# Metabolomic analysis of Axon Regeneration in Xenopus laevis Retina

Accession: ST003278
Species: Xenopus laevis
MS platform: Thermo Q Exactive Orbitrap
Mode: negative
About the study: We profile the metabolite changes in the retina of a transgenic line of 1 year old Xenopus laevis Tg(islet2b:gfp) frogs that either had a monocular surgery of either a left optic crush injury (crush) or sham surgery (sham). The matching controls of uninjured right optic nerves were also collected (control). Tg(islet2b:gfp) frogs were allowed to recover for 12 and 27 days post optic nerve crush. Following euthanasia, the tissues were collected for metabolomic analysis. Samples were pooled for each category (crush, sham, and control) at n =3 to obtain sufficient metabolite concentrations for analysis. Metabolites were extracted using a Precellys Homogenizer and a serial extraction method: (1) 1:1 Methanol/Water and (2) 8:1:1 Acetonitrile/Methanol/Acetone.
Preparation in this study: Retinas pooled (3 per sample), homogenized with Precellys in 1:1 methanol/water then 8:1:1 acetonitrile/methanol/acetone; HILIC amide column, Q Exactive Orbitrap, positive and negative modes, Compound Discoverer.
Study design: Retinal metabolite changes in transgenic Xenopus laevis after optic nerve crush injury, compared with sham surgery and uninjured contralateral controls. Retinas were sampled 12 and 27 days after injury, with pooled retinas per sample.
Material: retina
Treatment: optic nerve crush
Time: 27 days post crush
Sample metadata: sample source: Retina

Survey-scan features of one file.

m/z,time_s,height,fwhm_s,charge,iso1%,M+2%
166.832,726,1.9e4,4,-,-,-
194.988,726,1.9e4,17,-,-,-
418.081,726,1.8e4,24,-,-,-
336.078,726,1.6e4,24,-,-,-
119.946,726,1.5e4,4,-,-,-
209.833,726,1.5e4,8,-,-,-
228.994,726,1.4e4,23,-,-,-
126.935,726,1.4e4,17,-,-,-
262.976,726,1.4e4,23,-,-,-
156.056,726,1.4e4,4,-,-,-
248.961,726,1.3e4,5,-,-,-
240.005,726,1.2e4,16,-,-,-
168.912,726,1.1e4,22,-,-,-
142.909,726,1.1e4,10,-,-,-
128.932,726,1.0e4,16,-,-,-
277.131,726,1.0e4,17,-,-,-
195.815,726,9.9e3,6,-,-,-
263.115,726,9.6e3,19,-,-,-
256.822,726,9.6e3,4,-,-,-
182.988,726,9.3e3,17,-,-,-
199.800,726,8.3e3,3,-,-,-
300.093,726,8.2e3,18,-,-,-
257.047,726,8.1e3,16,-,-,-
211.973,726,8.0e3,13,-,-,-
242.002,726,7.5e3,18,-,-,-
146.965,726,7.1e3,10,-,-,-
116.927,726,7.1e3,10,-,-,-
214.135,727,8.9e4,17,-,-,-
391.189,727,4.4e4,13,1,24,-
172.084,727,2.7e4,4,-,-,-
345.184,727,2.6e4,16,1,18,-
172.091,727,2.4e4,15,-,-,-
162.982,727,2.3e4,24,-,-,-
344.979,727,2.3e4,24,1,9,-
110.999,727,2.2e4,23,-,-,-
153.991,727,2.2e4,17,-,-,-
174.094,727,1.9e4,17,-,-,-
167.836,727,1.7e4,16,-,-,-
260.141,727,1.7e4,17,-,-,-
169.833,727,1.4e4,18,-,-,-
438.244,727,1.3e4,16,-,-,-
246.125,727,1.2e4,17,-,-,-
300.031,727,1.2e4,14,-,-,-
248.973,727,1.2e4,23,-,-,-
293.090,727,1.1e4,5,-,-,-
125.899,727,1.1e4,16,-,-,-
209.061,727,9.3e3,17,-,-,-
68.994,727,8.7e3,12,-,-,-
134.894,727,7.9e3,7,-,-,-
328.128,727,7.2e3,26,-,-,-
257.819,732,2.9e4,5,-,-,-
107.993,732,9.5e3,5,-,-,-
105.018,734,6.1e4,4,-,-,-
128.959,734,1.4e4,5,-,-,-
119.034,734,9.7e3,4,-,-,-
187.860,735,6.0e4,4,-,-,-
134.865,735,5.0e4,10,-,-,-
189.857,735,3.8e4,4,-,-,-
158.846,735,2.9e4,4,-,-,-
161.842,735,1.4e4,4,-,-,-
190.928,735,1.4e4,4,-,-,-
166.832,735,1.4e4,4,-,-,-
127.000,735,1.4e4,5,-,-,-
170.870,735,1.3e4,4,-,-,-
163.839,735,1.1e4,5,-,-,-
180.899,735,9.2e3,3,-,-,-
164.835,741,1.1e5,4,-,-,-
132.867,741,9.4e4,6,-,-,-
105.018,741,8.8e4,3,-,-,-
92.006,741,2.6e4,4,-,-,-
190.928,741,2.0e4,4,-,-,-
170.870,741,1.9e4,4,-,-,-
204.944,741,1.6e4,5,-,-,-
128.959,741,1.2e4,4,-,-,-
119.034,741,1.0e4,4,-,-,-
93.007,741,1.0e4,4,-,-,-
172.867,741,9.4e3,4,-,-,-
127.000,741,9.3e3,4,-,-,-
174.955,741,9.2e3,4,-,-,-
189.931,741,8.2e3,5,-,-,-
184.886,741,7.8e3,5,-,-,-
162.839,744,2.3e4,6,-,-,-
132.867,752,9.7e4,3,-,-,-
134.864,752,5.9e4,4,-,-,-
134.865,752,4.0e4,4,-,-,-
187.860,752,3.8e4,4,-,-,-
136.862,752,3.1e4,4,-,-,-
189.858,752,2.5e4,4,-,-,-
158.846,752,2.1e4,4,-,-,-
180.972,752,1.2e4,6,-,-,-
161.842,752,1.1e4,4,-,-,-
136.861,752,9.7e3,4,-,-,-
170.870,752,9.1e3,4,-,-,-
166.832,752,8.8e3,5,-,-,-
127.000,752,8.4e3,4,-,-,-
257.053,752,7.9e3,4,-,-,-
248.961,752,7.5e3,4,-,-,-
105.018,753,6.7e4,4,-,-,-
84.950,753,3.2e4,7,-,-,-
119.034,753,1.2e4,6,-,-,-
